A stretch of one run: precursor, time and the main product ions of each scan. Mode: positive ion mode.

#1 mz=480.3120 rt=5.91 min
Product m/z & I [%] \\
105.972 & 25 \\
121.094 & 24 \\
122.013 & 26 \\
124.004 & 23 \\
127.069 & 23 \\
133.091 & 23 \\
138.998 & 37 \\
184.069 & 53 \\
215.093 & 25 \\
247.237 & 37 \\
265.254 & 24 \\
296.016 & 25 \\
306.273 & 27 \\
308.295 & 24 \\
311.116 & 25 \\
337.268 & 73 \\
338.270 & 41 \\
339.286 & 100 \\
340.290 & 83 \\
341.128 & 30 \\
341.294 & 27 \\
364.145 & 33 \\

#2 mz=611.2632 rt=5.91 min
Product m/z & I [%] \\
154.927 & 24 \\
170.201 & 20 \\
176.956 & 26 \\
195.957 & 23 \\
256.864 & 39 \\
256.920 & 29 \\
274.881 & 32 \\
276.875 & 22 \\
292.886 & 100 \\
306.109 & 27 \\
317.204 & 22 \\
323.112 & 25 \\
327.101 & 23 \\
341.131 & 37 \\
342.132 & 39 \\
343.122 & 36 \\
425.053 & 84 \\
429.101 & 21 \\
437.208 & 23 \\
443.067 & 66 \\
461.083 & 25 \\
593.253 & 39 \\

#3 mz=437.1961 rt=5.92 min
Product m/z & I [%] \\
86.106 & 8 \\
98.982 & 8 \\
110.102 & 8 \\
148.087 & 7 \\
155.006 & 13 \\
165.976 & 10 \\
166.122 & 8 \\
166.972 & 7 \\
170.180 & 7 \\
170.937 & 7 \\
193.007 & 7 \\
234.855 & 7 \\
240.267 & 7 \\
265.303 & 9 \\
266.279 & 100 \\
267.284 & 15 \\
284.289 & 26 \\
288.070 & 7 \\
303.115 & 11 \\
366.269 & 7 \\
431.053 & 8 \\
437.190 & 19 \\

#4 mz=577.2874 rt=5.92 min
Product m/z & I [%] \\
120.952 & 3 \\
142.932 & 15 \\
147.074 & 3 \\
311.123 & 100 \\
312.126 & 12 \\
313.116 & 5 \\
329.138 & 3 \\
519.050 & 3 \\

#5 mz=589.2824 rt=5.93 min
Product m/z & I [%] \\
115.020 & 31 \\
136.915 & 86 \\
154.924 & 70 \\
157.958 & 26 \\
172.937 & 26 \\
174.942 & 27 \\
190.947 & 39 \\
231.168 & 26 \\
247.209 & 27 \\
256.863 & 27 \\
267.173 & 26 \\
289.145 & 53 \\
298.314 & 33 \\
305.107 & 32 \\
311.122 & 75 \\
312.126 & 36 \\
323.117 & 94 \\
325.112 & 30 \\
341.133 & 100 \\
343.127 & 26 \\
372.709 & 27 \\
443.066 & 41 \\

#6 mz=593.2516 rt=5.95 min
Product m/z & I [%] \\
133.082 & 14 \\
137.127 & 13 \\
142.934 & 35 \\
148.812 & 11 \\
156.954 & 11 \\
176.963 & 11 \\
199.762 & 11 \\
256.865 & 18 \\
274.876 & 21 \\
289.142 & 12 \\
292.888 & 42 \\
295.147 & 14 \\
297.912 & 12 \\
311.016 & 11 \\
311.122 & 100 \\
312.131 & 15 \\
360.145 & 16 \\
380.725 & 14 \\
391.153 & 13 \\
414.166 & 12 \\
443.064 & 23 \\
502.178 & 11 \\

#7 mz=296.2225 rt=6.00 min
Product m/z & I [%] \\
74.929 & 36 \\
105.067 & 39 \\
107.043 & 100 \\
108.048 & 32 \\
111.037 & 31 \\
111.109 & 43 \\
121.053 & 42 \\
124.996 & 32 \\
149.033 & 35 \\
149.055 & 32 \\
149.977 & 39 \\
162.090 & 32 \\
164.978 & 42 \\
182.130 & 40 \\
194.114 & 38 \\
196.920 & 34 \\
261.075 & 41 \\
265.015 & 32 \\
267.085 & 39 \\
274.916 & 34 \\
283.027 & 33 \\
291.121 & 34 \\

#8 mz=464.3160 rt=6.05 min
Product m/z & I [%] \\
53.935 & 13 \\
110.092 & 15 \\
113.053 & 15 \\
123.106 & 14 \\
146.123 & 14 \\
155.006 & 14 \\
156.023 & 15 \\
173.074 & 14 \\
175.053 & 14 \\
194.183 & 14 \\
235.985 & 13 \\
292.296 & 100 \\
310.303 & 29 \\
311.310 & 14 \\
325.252 & 13 \\
325.277 & 15 \\
345.142 & 14 \\
356.354 & 18 \\
400.377 & 16 \\
401.387 & 23 \\
419.252 & 19 \\
462.417 & 38 \\

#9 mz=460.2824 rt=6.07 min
Product m/z & I [%] \\
119.078 & 25 \\
165.162 & 33 \\
174.072 & 50 \\
176.988 & 27 \\
186.990 & 30 \\
191.063 & 27 \\
197.038 & 25 \\
230.136 & 40 \\
240.249 & 25 \\
250.181 & 26 \\
286.199 & 100 \\
287.038 & 30 \\
290.286 & 27 \\
292.302 & 48 \\
311.132 & 27 \\
342.260 & 78 \\
346.974 & 26 \\
356.340 & 53 \\
388.262 & 26 \\
400.152 & 26 \\
402.280 & 26 \\
417.240 & 41 \\

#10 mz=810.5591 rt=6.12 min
Product m/z & I [%] \\
207.994 & 5 \\
233.108 & 6 \\
239.990 & 7 \\
256.055 & 5 \\
325.173 & 5 \\
332.181 & 9 \\
356.357 & 5 \\
378.344 & 5 \\
392.397 & 5 \\
396.170 & 5 \\
396.342 & 100 \\
397.345 & 26 \\
398.344 & 5 \\
423.342 & 5 \\
437.193 & 16 \\
437.283 & 5 \\
460.294 & 5 \\
485.255 & 8 \\
523.074 & 5 \\
544.335 & 8 \\
548.339 & 5 \\
640.388 & 5 \\

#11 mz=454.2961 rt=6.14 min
Product m/z & I [%] \\
142.023 & 13 \\
172.987 & 14 \\
219.106 & 13 \\
220.879 & 19 \\
230.135 & 15 \\
258.253 & 19 \\
259.079 & 16 \\
276.158 & 17 \\
280.291 & 36 \\
281.753 & 15 \\
282.268 & 13 \\
282.305 & 17 \\
286.196 & 14 \\
295.184 & 16 \\
311.251 & 17 \\
313.271 & 100 \\
314.272 & 36 \\
315.276 & 14 \\
316.269 & 14 \\
328.187 & 13 \\
342.254 & 15 \\
417.086 & 16 \\

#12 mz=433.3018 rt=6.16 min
Product m/z & I [%] \\
44.952 & 24 \\
139.024 & 24 \\
149.026 & 26 \\
164.976 & 22 \\
178.996 & 48 \\
180.977 & 52 \\
194.992 & 44 \\
195.993 & 22 \\
197.004 & 34 \\
198.982 & 35 \\
199.011 & 23 \\
210.986 & 31 \\
213.005 & 23 \\
214.980 & 28 \\
216.978 & 24 \\
228.996 & 100 \\
232.991 & 40 \\
247.012 & 23 \\
249.074 & 39 \\
267.085 & 23 \\
269.089 & 23 \\
433.301 & 24 \\

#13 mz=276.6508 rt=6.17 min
Product m/z & I [%] \\
44.978 & 56 \\
99.002 & 65 \\
143.916 & 60 \\
147.055 & 61 \\
148.812 & 50 \\
149.019 & 95 \\
150.018 & 47 \\
162.073 & 52 \\
172.951 & 100 \\
173.016 & 55 \\
175.003 & 46 \\
179.101 & 50 \\
181.023 & 47 \\
184.069 & 46 \\
188.039 & 52 \\
194.003 & 49 \\
194.991 & 55 \\
221.116 & 82 \\
224.124 & 98 \\
228.971 & 95 \\
263.085 & 46 \\
264.139 & 72 \\

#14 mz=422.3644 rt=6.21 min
Product m/z & I [%] \\
98.015 & 52 \\
143.087 & 63 \\
152.945 & 58 \\
153.050 & 50 \\
154.932 & 48 \\
172.114 & 50 \\
175.142 & 51 \\
208.132 & 48 \\
210.120 & 48 \\
285.170 & 50 \\
286.273 & 50 \\
314.059 & 57 \\
314.327 & 49 \\
326.251 & 52 \\
339.143 & 50 \\
370.151 & 56 \\
388.878 & 64 \\
395.157 & 71 \\
419.278 & 68 \\
420.184 & 73 \\
420.283 & 100 \\
420.396 & 53 \\

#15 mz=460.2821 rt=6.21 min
Product m/z & I [%] \\
155.011 & 21 \\
166.093 & 25 \\
174.071 & 64 \\
176.988 & 27 \\
199.091 & 22 \\
230.134 & 64 \\
238.989 & 21 \\
259.989 & 25 \\
269.013 & 23 \\
286.199 & 60 \\
287.201 & 30 \\
291.287 & 22 \\
292.297 & 100 \\
308.287 & 36 \\
310.304 & 34 \\
339.220 & 23 \\
342.262 & 69 \\
343.270 & 39 \\
385.226 & 21 \\
393.214 & 22 \\
411.664 & 22 \\
454.690 & 22 \\

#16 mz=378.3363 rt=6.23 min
Product m/z & I [%] \\
112.985 & 32 \\
123.117 & 46 \\
169.033 & 41 \\
171.028 & 32 \\
176.990 & 34 \\
193.007 & 33 \\
193.047 & 100 \\
209.044 & 76 \\
210.045 & 70 \\
211.027 & 39 \\
211.038 & 32 \\
211.048 & 34 \\
221.101 & 31 \\
222.159 & 32 \\
225.044 & 41 \\
229.016 & 32 \\
232.077 & 31 \\
232.926 & 40 \\
277.707 & 36 \\
365.253 & 32 \\
373.220 & 31 \\
378.337 & 51 \\

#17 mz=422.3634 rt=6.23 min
Product m/z & I [%] \\
112.037 & 14 \\
129.075 & 13 \\
134.105 & 12 \\
136.106 & 13 \\
149.057 & 12 \\
161.938 & 13 \\
179.066 & 13 \\
192.858 & 13 \\
220.932 & 13 \\
221.051 & 12 \\
248.083 & 15 \\
257.069 & 13 \\
267.882 & 13 \\
270.150 & 12 \\
295.082 & 12 \\
306.221 & 13 \\
341.228 & 13 \\
349.889 & 14 \\
377.220 & 13 \\
383.152 & 12 \\
420.278 & 27 \\
422.359 & 100 \\

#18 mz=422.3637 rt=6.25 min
Product m/z & I [%] \\
93.060 & 5 \\
112.042 & 6 \\
149.040 & 7 \\
154.923 & 6 \\
161.061 & 6 \\
169.038 & 6 \\
171.098 & 6 \\
216.019 & 6 \\
235.939 & 7 \\
248.945 & 6 \\
253.081 & 7 \\
271.276 & 6 \\
276.121 & 7 \\
294.167 & 6 \\
301.211 & 7 \\
317.332 & 6 \\
351.117 & 6 \\
389.938 & 6 \\
396.174 & 6 \\
420.269 & 12 \\
420.409 & 7 \\
422.358 & 100 \\

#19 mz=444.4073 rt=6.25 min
Product m/z & I [%] \\
122.060 & 7 \\
132.099 & 15 \\
140.028 & 7 \\
142.889 & 8 \\
178.117 & 9 \\
180.136 & 8 \\
234.109 & 7 \\
272.152 & 7 \\
306.165 & 8 \\
324.320 & 7 \\
335.945 & 7 \\
338.338 & 100 \\
338.385 & 8 \\
339.341 & 17 \\
340.342 & 10 \\
367.996 & 7 \\
382.365 & 18 \\
383.368 & 31 \\
384.404 & 8 \\
391.106 & 7 \\
426.392 & 9 \\
444.402 & 75 \\

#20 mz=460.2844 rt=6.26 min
Product m/z & I [%] \\
84.879 & 23 \\
102.048 & 22 \\
174.072 & 27 \\
194.183 & 22 \\
225.047 & 23 \\
226.018 & 23 \\
230.133 & 48 \\
277.220 & 25 \\
286.159 & 26 \\
286.201 & 31 \\
287.207 & 31 \\
290.282 & 60 \\
291.288 & 22 \\
292.293 & 73 \\
340.662 & 23 \\
342.261 & 100 \\
343.267 & 26 \\
390.268 & 37 \\
400.247 & 23 \\
413.316 & 24 \\
417.228 & 32 \\
419.241 & 37 \\

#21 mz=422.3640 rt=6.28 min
Product m/z & I [%] \\
110.968 & 9 \\
149.013 & 9 \\
168.051 & 11 \\
178.819 & 7 \\
210.100 & 10 \\
223.135 & 7 \\
228.974 & 10 \\
240.144 & 9 \\
250.149 & 8 \\
261.088 & 9 \\
270.301 & 9 \\
276.029 & 8 \\
302.361 & 10 \\
321.147 & 10 \\
324.298 & 8 \\
336.044 & 11 \\
339.162 & 9 \\
340.225 & 7 \\
397.192 & 9 \\
419.268 & 20 \\
420.282 & 15 \\
422.358 & 100 \\

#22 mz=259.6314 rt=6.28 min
Product m/z & I [%] \\
80.039 & 26 \\
91.042 & 23 \\
118.915 & 31 \\
130.981 & 30 \\
136.923 & 100 \\
154.935 & 80 \\
161.959 & 27 \\
172.948 & 68 \\
174.982 & 24 \\
178.080 & 36 \\
178.973 & 26 \\
179.029 & 29 \\
190.951 & 24 \\
193.959 & 24 \\
196.946 & 31 \\
196.974 & 29 \\
200.193 & 25 \\
209.037 & 34 \\
210.083 & 23 \\
244.079 & 22 \\
245.112 & 28 \\
246.184 & 30 \\

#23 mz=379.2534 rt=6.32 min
Product m/z & I [%] \\
101.932 & 19 \\
119.007 & 17 \\
133.091 & 22 \\
143.070 & 21 \\
169.028 & 27 \\
180.962 & 18 \\
192.943 & 17 \\
193.049 & 40 \\
194.049 & 19 \\
209.043 & 100 \\
210.043 & 29 \\
210.066 & 20 \\
210.952 & 32 \\
211.056 & 22 \\
232.067 & 18 \\
249.913 & 17 \\
265.125 & 19 \\
277.136 & 18 \\
341.125 & 21 \\
355.272 & 19 \\
372.820 & 18 \\
377.197 & 17 \\

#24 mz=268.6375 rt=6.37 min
Product m/z & I [%] \\
55.929 & 41 \\
109.096 & 43 \\
118.913 & 40 \\
135.999 & 52 \\
136.927 & 79 \\
154.938 & 100 \\
161.959 & 45 \\
162.055 & 39 \\
172.057 & 38 \\
172.947 & 44 \\
176.105 & 41 \\
176.959 & 46 \\
180.900 & 44 \\
193.945 & 40 \\
196.943 & 39 \\
207.934 & 44 \\
212.985 & 40 \\
213.947 & 41 \\
222.939 & 53 \\
227.115 & 41 \\
229.077 & 44 \\
249.065 & 53 \\

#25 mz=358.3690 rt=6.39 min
Product m/z & I [%] \\
102.085 & 26 \\
106.079 & 21 \\
127.008 & 8 \\
129.062 & 7 \\
143.063 & 7 \\
145.093 & 9 \\
170.095 & 10 \\
170.996 & 8 \\
185.025 & 8 \\
189.206 & 7 \\
190.154 & 7 \\
201.092 & 7 \\
211.093 & 7 \\
292.296 & 7 \\
312.318 & 8 \\
313.340 & 8 \\
338.339 & 8 \\
340.352 & 36 \\
340.409 & 7 \\
341.361 & 13 \\
356.351 & 25 \\
358.366 & 100 \\

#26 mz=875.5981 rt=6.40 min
Product m/z & I [%] \\
142.015 & 17 \\
179.061 & 16 \\
253.733 & 17 \\
254.073 & 17 \\
266.286 & 18 \\
287.925 & 15 \\
299.259 & 16 \\
312.972 & 16 \\
344.181 & 19 \\
399.217 & 24 \\
400.239 & 23 \\
438.290 & 100 \\
438.653 & 15 \\
439.293 & 47 \\
440.246 & 19 \\
460.283 & 15 \\
468.250 & 17 \\
503.191 & 16 \\
505.309 & 18 \\
508.300 & 16 \\
580.308 & 16 \\
847.378 & 16 \\

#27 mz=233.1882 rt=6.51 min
Product m/z & I [%] \\
105.064 & 65 \\
107.075 & 42 \\
111.004 & 49 \\
120.080 & 45 \\
129.062 & 51 \\
132.083 & 42 \\
142.051 & 45 \\
154.034 & 35 \\
154.991 & 39 \\
159.105 & 39 \\
160.085 & 57 \\
160.985 & 43 \\
161.086 & 39 \\
167.039 & 67 \\
173.090 & 41 \\
175.113 & 60 \\
187.104 & 34 \\
201.123 & 61 \\
202.145 & 43 \\
215.020 & 47 \\
217.155 & 100 \\
218.153 & 50 \\

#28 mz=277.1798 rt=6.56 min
Product m/z & I [%] \\
105.057 & 21 \\
116.961 & 25 \\
120.000 & 26 \\
121.022 & 23 \\
131.084 & 27 \\
139.911 & 20 \\
144.913 & 20 \\
149.017 & 42 \\
150.973 & 23 \\
154.935 & 21 \\
159.078 & 22 \\
168.022 & 59 \\
173.134 & 27 \\
179.101 & 100 \\
189.074 & 20 \\
217.169 & 22 \\
219.136 & 23 \\
232.180 & 25 \\
235.167 & 43 \\
248.933 & 25 \\
249.002 & 22 \\
261.139 & 25 \\

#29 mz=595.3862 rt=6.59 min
Product m/z & I [%] \\
69.016 & 16 \\
104.100 & 16 \\
111.117 & 15 \\
117.080 & 17 \\
148.102 & 15 \\
184.066 & 14 \\
211.030 & 14 \\
220.927 & 14 \\
269.167 & 17 \\
284.136 & 14 \\
286.001 & 16 \\
290.856 & 16 \\
301.128 & 14 \\
310.911 & 15 \\
330.714 & 18 \\
360.236 & 15 \\
364.170 & 14 \\
484.214 & 14 \\
507.287 & 14 \\
534.334 & 17 \\
593.360 & 14 \\
595.381 & 100 \\

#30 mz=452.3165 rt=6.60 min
Product m/z & I [%] \\
85.013 & 9 \\
131.866 & 11 \\
133.080 & 9 \\
142.018 & 9 \\
143.015 & 11 \\
155.016 & 9 \\
164.983 & 9 \\
178.996 & 10 \\
192.971 & 10 \\
215.980 & 10 \\
217.985 & 11 \\
218.147 & 9 \\
229.000 & 10 \\
257.024 & 9 \\
279.208 & 10 \\
280.295 & 100 \\
281.301 & 22 \\
288.972 & 9 \\
298.305 & 17 \\
358.915 & 10 \\
369.229 & 11 \\
378.272 & 23 \\

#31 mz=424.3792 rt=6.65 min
Product m/z & I [%] \\
98.974 & 13 \\
118.989 & 13 \\
135.024 & 16 \\
151.015 & 23 \\
156.065 & 13 \\
165.088 & 15 \\
167.052 & 23 \\
167.139 & 16 \\
169.095 & 19 \\
190.123 & 16 \\
192.951 & 14 \\
208.095 & 13 \\
208.128 & 18 \\
222.194 & 17 \\
234.110 & 14 \\
250.139 & 24 \\
296.173 & 12 \\
362.160 & 15 \\
387.152 & 13 \\
421.278 & 13 \\
422.287 & 15 \\
424.374 & 100 \\

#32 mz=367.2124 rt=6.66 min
Product m/z & I [%] \\
95.076 & 13 \\
109.094 & 13 \\
113.051 & 28 \\
123.022 & 15 \\
123.108 & 12 \\
136.920 & 34 \\
149.128 & 14 \\
150.096 & 15 \\
152.001 & 13 \\
154.937 & 14 \\
172.935 & 24 \\
194.120 & 21 \\
215.060 & 13 \\
222.099 & 12 \\
229.080 & 14 \\
233.154 & 14 \\
245.202 & 13 \\
281.043 & 13 \\
312.340 & 16 \\
314.337 & 14 \\
324.324 & 100 \\
325.328 & 16 \\

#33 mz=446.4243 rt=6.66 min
Product m/z & I [%] \\
149.038 & 8 \\
151.119 & 7 \\
189.124 & 8 \\
213.168 & 7 \\
215.910 & 7 \\
224.129 & 9 \\
278.245 & 8 \\
282.234 & 7 \\
296.350 & 8 \\
306.074 & 7 \\
340.353 & 7 \\
347.226 & 7 \\
357.236 & 7 \\
379.220 & 8 \\
383.251 & 8 \\
384.380 & 59 \\
385.385 & 22 \\
386.386 & 10 \\
388.258 & 7 \\
432.222 & 8 \\
443.333 & 7 \\
446.418 & 100 \\

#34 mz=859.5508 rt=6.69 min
Product m/z & I [%] \\
223.091 & 37 \\
301.145 & 36 \\
381.238 & 40 \\
381.338 & 33 \\
384.188 & 42 \\
387.193 & 42 \\
388.238 & 65 \\
406.276 & 36 \\
441.292 & 100 \\
445.253 & 35 \\
466.306 & 56 \\
498.778 & 40 \\
502.237 & 40 \\
516.750 & 47 \\
522.260 & 42 \\
539.236 & 37 \\
543.746 & 40 \\
564.199 & 40 \\
572.175 & 35 \\
630.358 & 41 \\
683.939 & 35 \\
691.447 & 35 \\

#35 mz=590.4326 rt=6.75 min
Product m/z & I [%] \\
110.075 & 27 \\
133.081 & 64 \\
134.084 & 47 \\
148.077 & 38 \\
173.097 & 27 \\
223.102 & 30 \\
247.234 & 24 \\
248.208 & 57 \\
251.141 & 30 \\
276.297 & 29 \\
286.011 & 25 \\
291.227 & 100 \\
297.236 & 23 \\
311.260 & 41 \\
333.030 & 23 \\
335.278 & 27 \\
423.314 & 30 \\
438.128 & 24 \\
477.826 & 24 \\
495.451 & 24 \\
532.338 & 23 \\
552.862 & 25 \\

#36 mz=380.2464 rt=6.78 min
Product m/z & I [%] \\
108.901 & 9 \\
121.013 & 9 \\
130.983 & 9 \\
142.108 & 9 \\
161.091 & 13 \\
163.922 & 10 \\
184.958 & 10 \\
185.080 & 9 \\
193.048 & 50 \\
194.047 & 16 \\
195.049 & 8 \\
209.044 & 100 \\
210.045 & 13 \\
210.966 & 11 \\
211.046 & 15 \\
212.040 & 13 \\
225.043 & 12 \\
233.129 & 11 \\
245.093 & 10 \\
246.918 & 9 \\
251.069 & 9 \\
294.143 & 16 \\

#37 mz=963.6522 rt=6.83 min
Product m/z & I [%] \\
167.811 & 32 \\
208.009 & 35 \\
230.141 & 26 \\
321.210 & 38 \\
351.119 & 28 \\
427.265 & 29 \\
449.251 & 29 \\
464.306 & 54 \\
482.322 & 100 \\
483.326 & 53 \\
484.328 & 29 \\
487.275 & 35 \\
487.341 & 28 \\
491.289 & 32 \\
498.077 & 34 \\
524.369 & 45 \\
532.517 & 27 \\
616.741 & 30 \\
659.300 & 27 \\
707.120 & 32 \\
722.374 & 27 \\
923.045 & 29 \\

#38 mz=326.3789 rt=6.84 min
Product m/z & I [%] \\
100.068 & 7 \\
105.061 & 8 \\
119.078 & 8 \\
121.088 & 9 \\
125.052 & 10 \\
136.926 & 18 \\
136.989 & 11 \\
149.006 & 10 \\
154.937 & 9 \\
156.123 & 9 \\
169.172 & 9 \\
170.004 & 8 \\
171.010 & 9 \\
175.976 & 10 \\
179.967 & 8 \\
184.207 & 8 \\
186.216 & 100 \\
187.219 & 9 \\
190.917 & 7 \\
230.071 & 9 \\
231.102 & 9 \\
324.105 & 10 \\

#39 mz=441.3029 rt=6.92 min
Product m/z & I [%] \\
71.978 & 68 \\
102.082 & 64 \\
119.075 & 63 \\
133.048 & 75 \\
188.099 & 76 \\
194.955 & 95 \\
208.121 & 64 \\
217.093 & 62 \\
228.998 & 64 \\
237.126 & 62 \\
243.218 & 100 \\
246.978 & 75 \\
248.124 & 68 \\
252.980 & 68 \\
256.970 & 75 \\
257.177 & 95 \\
266.150 & 72 \\
272.008 & 71 \\
316.110 & 59 \\
370.366 & 67 \\
423.326 & 62 \\
438.453 & 58 \\

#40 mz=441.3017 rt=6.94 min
Product m/z & I [%] \\
98.974 & 44 \\
107.042 & 46 \\
111.071 & 48 \\
121.061 & 55 \\
129.059 & 44 \\
130.081 & 57 \\
150.125 & 55 \\
154.934 & 42 \\
157.099 & 43 \\
173.097 & 49 \\
181.125 & 47 \\
196.994 & 54 \\
236.120 & 48 \\
237.147 & 46 \\
269.023 & 45 \\
275.183 & 100 \\
278.108 & 52 \\
313.181 & 60 \\
315.154 & 81 \\
393.802 & 51 \\
395.082 & 45 \\
422.320 & 43 \\

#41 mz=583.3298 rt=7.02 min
Product m/z & I [%] \\
123.113 & 18 \\
155.006 & 100 \\
181.079 & 19 \\
193.187 & 18 \\
212.089 & 19 \\
267.020 & 17 \\
284.284 & 18 \\
298.974 & 21 \\
300.162 & 23 \\
300.845 & 19 \\
305.181 & 17 \\
306.907 & 18 \\
311.255 & 18 \\
317.052 & 23 \\
325.209 & 17 \\
341.302 & 37 \\
342.305 & 28 \\
364.972 & 18 \\
383.241 & 18 \\
393.328 & 19 \\
421.257 & 17 \\
449.284 & 21 \\

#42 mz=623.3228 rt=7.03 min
Product m/z & I [%] \\
93.064 & 13 \\
176.100 & 11 \\
176.987 & 15 \\
203.048 & 26 \\
242.171 & 11 \\
249.259 & 11 \\
265.005 & 34 \\
283.016 & 58 \\
283.064 & 11 \\
284.017 & 15 \\
293.166 & 21 \\
309.215 & 11 \\
341.306 & 32 \\
342.306 & 19 \\
357.057 & 15 \\
381.296 & 15 \\
433.294 & 11 \\
443.257 & 29 \\
461.259 & 21 \\
462.263 & 12 \\
561.337 & 11 \\
623.315 & 100 \\

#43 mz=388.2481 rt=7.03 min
Product m/z & I [%] \\
82.100 & 38 \\
97.056 & 33 \\
136.914 & 90 \\
143.082 & 38 \\
147.113 & 37 \\
148.107 & 59 \\
149.024 & 46 \\
154.059 & 43 \\
154.926 & 100 \\
158.962 & 34 \\
160.005 & 35 \\
168.059 & 41 \\
176.104 & 37 \\
212.141 & 34 \\
223.058 & 34 \\
276.111 & 48 \\
324.324 & 38 \\
326.671 & 35 \\
354.894 & 34 \\
385.285 & 100 \\
386.299 & 57 \\
388.253 & 65 \\

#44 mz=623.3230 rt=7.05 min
Product m/z & I [%] \\
97.095 & 13 \\
117.030 & 12 \\
265.004 & 59 \\
283.013 & 100 \\
284.018 & 22 \\
284.180 & 12 \\
319.028 & 13 \\
332.065 & 12 \\
340.126 & 11 \\
341.299 & 62 \\
353.075 & 11 \\
357.054 & 18 \\
381.291 & 13 \\
443.251 & 65 \\
444.251 & 29 \\
446.308 & 11 \\
454.800 & 12 \\
461.273 & 32 \\
462.261 & 19 \\
533.380 & 12 \\
581.344 & 13 \\
607.360 & 12 \\

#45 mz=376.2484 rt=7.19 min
Product m/z & I [%] \\
101.068 & 11 \\
119.010 & 11 \\
125.054 & 10 \\
127.071 & 10 \\
136.106 & 10 \\
143.077 & 30 \\
155.100 & 9 \\
156.105 & 9 \\
171.111 & 9 \\
192.888 & 11 \\
193.048 & 81 \\
197.030 & 10 \\
199.111 & 17 \\
202.114 & 9 \\
209.043 & 100 \\
227.018 & 9 \\
247.735 & 11 \\
293.141 & 17 \\
295.156 & 9 \\
316.215 & 10 \\
337.124 & 12 \\
376.247 & 15 \\

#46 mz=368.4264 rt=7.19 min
Product m/z & I [%] \\
108.051 & 9 \\
111.037 & 9 \\
134.089 & 10 \\
139.112 & 9 \\
147.096 & 7 \\
154.937 & 8 \\
156.168 & 11 \\
157.173 & 7 \\
161.127 & 7 \\
166.115 & 10 \\
187.044 & 7 \\
188.973 & 8 \\
194.115 & 9 \\
204.096 & 8 \\
221.945 & 8 \\
238.891 & 9 \\
252.113 & 8 \\
256.293 & 12 \\
300.127 & 7 \\
313.203 & 7 \\
323.160 & 9 \\
368.422 & 100 \\

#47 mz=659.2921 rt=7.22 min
Product m/z & I [%] \\
117.082 & 33 \\
184.069 & 37 \\
217.181 & 23 \\
267.120 & 21 \\
286.108 & 23 \\
291.233 & 21 \\
300.138 & 28 \\
323.182 & 37 \\
353.699 & 22 \\
379.192 & 23 \\
400.757 & 20 \\
422.818 & 39 \\
423.307 & 21 \\
431.305 & 20 \\
474.279 & 20 \\
494.353 & 43 \\
494.383 & 20 \\
504.249 & 22 \\
531.345 & 20 \\
582.251 & 20 \\
655.902 & 22 \\
659.283 & 100 \\

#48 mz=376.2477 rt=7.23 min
Product m/z & I [%] \\
122.086 & 10 \\
129.062 & 10 \\
143.078 & 29 \\
149.045 & 10 \\
155.083 & 10 \\
157.095 & 10 \\
171.113 & 10 \\
181.176 & 12 \\
193.048 & 55 \\
195.027 & 11 \\
209.045 & 100 \\
210.048 & 11 \\
227.021 & 10 \\
237.117 & 10 \\
244.197 & 14 \\
257.069 & 9 \\
264.125 & 26 \\
271.070 & 10 \\
293.137 & 11 \\
295.147 & 12 \\
301.124 & 12 \\
309.138 & 15 \\

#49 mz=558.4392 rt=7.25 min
Product m/z & I [%] \\
104.101 & 11 \\
183.095 & 10 \\
186.979 & 10 \\
205.082 & 17 \\
214.987 & 11 \\
216.100 & 11 \\
227.108 & 10 \\
251.085 & 14 \\
256.258 & 100 \\
291.226 & 12 \\
368.240 & 11 \\
374.685 & 11 \\
390.126 & 11 \\
496.350 & 10 \\
499.309 & 15 \\
501.320 & 14 \\
513.341 & 11 \\
513.356 & 10 \\
514.341 & 14 \\
531.352 & 27 \\
554.874 & 11 \\
558.434 & 60 \\

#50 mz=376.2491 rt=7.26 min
Product m/z & I [%] \\
136.105 & 27 \\
136.933 & 12 \\
137.092 & 22 \\
143.080 & 21 \\
161.053 & 12 \\
161.071 & 12 \\
164.099 & 25 \\
165.968 & 12 \\
185.096 & 12 \\
193.049 & 79 \\
209.044 & 100 \\
210.045 & 27 \\
211.057 & 17 \\
245.110 & 14 \\
245.130 & 12 \\
246.122 & 12 \\
262.062 & 12 \\
264.112 & 37 \\
293.136 & 16 \\
294.146 & 13 \\
316.221 & 42 \\
334.357 & 14 \\

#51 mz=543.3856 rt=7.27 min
Product m/z & I [%] \\
108.086 & 40 \\
119.080 & 38 \\
119.121 & 33 \\
251.166 & 35 \\
292.143 & 100 \\
348.194 & 40 \\
368.219 & 35 \\
433.298 & 41 \\
441.302 & 55 \\
451.479 & 40 \\
474.286 & 54 \\
484.227 & 44 \\
486.287 & 38 \\
497.296 & 36 \\
497.375 & 37 \\
498.298 & 66 \\
498.987 & 37 \\
524.576 & 36 \\
526.213 & 34 \\
540.110 & 35 \\
540.410 & 35 \\
541.338 & 74 \\

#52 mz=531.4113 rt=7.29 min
Product m/z & I [%] \\
119.080 & 26 \\
121.013 & 18 \\
180.074 & 17 \\
190.159 & 18 \\
194.988 & 19 \\
196.973 & 27 \\
198.990 & 25 \\
200.060 & 19 \\
201.004 & 18 \\
211.017 & 22 \\
214.980 & 28 \\
228.227 & 100 \\
229.229 & 16 \\
243.110 & 17 \\
285.054 & 19 \\
365.241 & 17 \\
369.226 & 16 \\
386.230 & 16 \\
421.315 & 19 \\
444.783 & 17 \\
512.314 & 17 \\
529.276 & 19 \\

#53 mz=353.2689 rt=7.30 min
Product m/z & I [%] \\
107.081 & 60 \\
109.096 & 50 \\
133.059 & 69 \\
136.105 & 100 \\
137.095 & 53 \\
138.133 & 50 \\
144.997 & 64 \\
148.999 & 45 \\
154.996 & 63 \\
155.103 & 51 \\
182.112 & 100 \\
197.089 & 48 \\
215.259 & 60 \\
239.083 & 98 \\
240.255 & 47 \\
283.077 & 46 \\
293.693 & 42 \\
311.188 & 50 \\
313.197 & 73 \\
331.218 & 84 \\
337.201 & 52 \\
351.212 & 50 \\

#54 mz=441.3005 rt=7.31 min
Product m/z & I [%] \\
123.073 & 51 \\
149.038 & 63 \\
170.996 & 54 \\
171.135 & 59 \\
190.014 & 58 \\
193.987 & 54 \\
195.069 & 50 \\
211.177 & 52 \\
226.150 & 59 \\
233.139 & 60 \\
238.964 & 51 \\
254.144 & 64 \\
266.172 & 59 \\
266.195 & 70 \\
275.184 & 54 \\
280.709 & 52 \\
284.188 & 100 \\
293.188 & 56 \\
303.198 & 94 \\
337.369 & 56 \\
428.273 & 57 \\
441.298 & 52 \\

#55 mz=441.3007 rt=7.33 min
Product m/z & I [%] \\
149.033 & 100 \\
160.995 & 62 \\
162.118 & 99 \\
192.104 & 57 \\
196.949 & 59 \\
199.172 & 60 \\
219.070 & 66 \\
227.108 & 57 \\
233.140 & 61 \\
249.259 & 62 \\
257.266 & 73 \\
266.174 & 73 \\
271.106 & 59 \\
275.184 & 66 \\
278.055 & 66 \\
293.127 & 58 \\
298.300 & 62 \\
303.194 & 66 \\
315.163 & 93 \\
327.157 & 76 \\
339.213 & 78 \\
441.307 & 83 \\

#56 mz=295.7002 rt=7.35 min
Product m/z & I [%] \\
133.105 & 41 \\
135.109 & 63 \\
135.997 & 36 \\
137.003 & 39 \\
155.122 & 65 \\
166.040 & 36 \\
176.084 & 42 \\
198.095 & 39 \\
206.115 & 41 \\
215.126 & 100 \\
224.130 & 47 \\
242.142 & 59 \\
250.133 & 38 \\
251.081 & 35 \\
251.152 & 36 \\
257.176 & 53 \\
263.139 & 64 \\
266.176 & 87 \\
275.190 & 48 \\
275.279 & 36 \\
283.128 & 39 \\
284.189 & 88 \\

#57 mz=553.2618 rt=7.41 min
Product m/z & I [%] \\
137.005 & 24 \\
184.070 & 36 \\
198.000 & 25 \\
237.135 & 26 \\
260.169 & 44 \\
264.122 & 25 \\
269.098 & 27 \\
271.801 & 25 \\
297.092 & 27 \\
308.150 & 42 \\
314.196 & 29 \\
358.897 & 25 \\
374.247 & 30 \\
385.269 & 28 \\
387.780 & 27 \\
404.294 & 35 \\
437.209 & 26 \\
450.774 & 25 \\
494.888 & 34 \\
515.272 & 32 \\
529.355 & 43 \\
553.258 & 100 \\

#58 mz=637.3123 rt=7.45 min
Product m/z & I [%] \\
174.067 & 10 \\
184.072 & 18 \\
271.194 & 11 \\
302.209 & 14 \\
304.253 & 9 \\
337.027 & 9 \\
351.883 & 10 \\
354.234 & 10 \\
393.083 & 33 \\
394.087 & 23 \\
399.078 & 13 \\
403.738 & 9 \\
420.698 & 10 \\
494.871 & 10 \\
496.882 & 9 \\
505.246 & 9 \\
521.337 & 11 \\
525.180 & 44 \\
531.356 & 10 \\
581.240 & 100 \\
582.243 & 36 \\
637.305 & 23 \\

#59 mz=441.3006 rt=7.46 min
Product m/z & I [%] \\
136.930 & 63 \\
149.047 & 57 \\
151.021 & 56 \\
167.049 & 50 \\
199.051 & 55 \\
222.138 & 69 \\
224.126 & 64 \\
254.041 & 67 \\
276.181 & 55 \\
280.166 & 68 \\
281.122 & 55 \\
284.190 & 100 \\
284.697 & 55 \\
286.186 & 48 \\
299.311 & 56 \\
312.197 & 57 \\
333.172 & 66 \\
341.239 & 99 \\
405.270 & 48 \\
424.653 & 48 \\
426.311 & 51 \\
431.825 & 52 \\

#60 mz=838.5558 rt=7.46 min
Product m/z & I [%] \\
251.028 & 5 \\
255.012 & 5 \\
299.249 & 5 \\
312.133 & 6 \\
343.322 & 6 \\
354.781 & 6 \\
361.184 & 8 \\
367.191 & 8 \\
388.241 & 100 \\
389.245 & 49 \\
390.239 & 7 \\
419.299 & 6 \\
421.253 & 7 \\
437.246 & 5 \\
468.844 & 5 \\
473.286 & 9 \\
474.285 & 11 \\
475.291 & 11 \\
497.378 & 7 \\
498.387 & 5 \\
505.331 & 6 \\
531.420 & 5 \\

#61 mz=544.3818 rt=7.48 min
Product m/z & I [%] \\
119.078 & 37 \\
177.001 & 40 \\
193.049 & 69 \\
195.094 & 37 \\
226.075 & 65 \\
243.184 & 47 \\
246.115 & 41 \\
263.122 & 58 \\
275.186 & 39 \\
289.185 & 100 \\
297.115 & 39 \\
307.203 & 40 \\
372.361 & 56 \\
378.775 & 37 \\
379.207 & 67 \\
390.368 & 58 \\
395.165 & 43 \\
463.336 & 39 \\
474.303 & 55 \\
483.315 & 44 \\
494.875 & 44 \\
499.312 & 55 \\

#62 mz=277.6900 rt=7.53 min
Product m/z & I [%] \\
98.966 & 43 \\
119.080 & 100 \\
131.077 & 45 \\
136.928 & 57 \\
140.033 & 44 \\
149.020 & 85 \\
150.089 & 44 \\
161.961 & 69 \\
172.949 & 43 \\
173.134 & 44 \\
189.170 & 44 \\
195.094 & 47 \\
213.107 & 49 \\
223.114 & 62 \\
224.132 & 75 \\
232.161 & 43 \\
235.129 & 48 \\
237.074 & 44 \\
258.142 & 92 \\
259.153 & 85 \\
260.236 & 50 \\
275.183 & 54 \\

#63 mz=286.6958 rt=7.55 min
Product m/z & I [%] \\
114.992 & 27 \\
144.991 & 23 \\
153.019 & 23 \\
175.169 & 23 \\
176.070 & 24 \\
178.037 & 23 \\
179.039 & 27 \\
188.045 & 25 \\
212.086 & 23 \\
217.788 & 27 \\
221.092 & 56 \\
223.090 & 23 \\
224.128 & 23 \\
224.156 & 48 \\
230.095 & 100 \\
231.095 & 25 \\
233.141 & 41 \\
251.155 & 24 \\
254.139 & 25 \\
263.137 & 58 \\
272.151 & 26 \\
285.190 & 24 \\

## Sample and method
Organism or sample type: Homo sapiens
Instrument: maXis
Clinical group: cystic fibrosis
Extract: ethyl acetate then methanol
Material: sputum
Data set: Old Sputum Longitudinal
MassIVE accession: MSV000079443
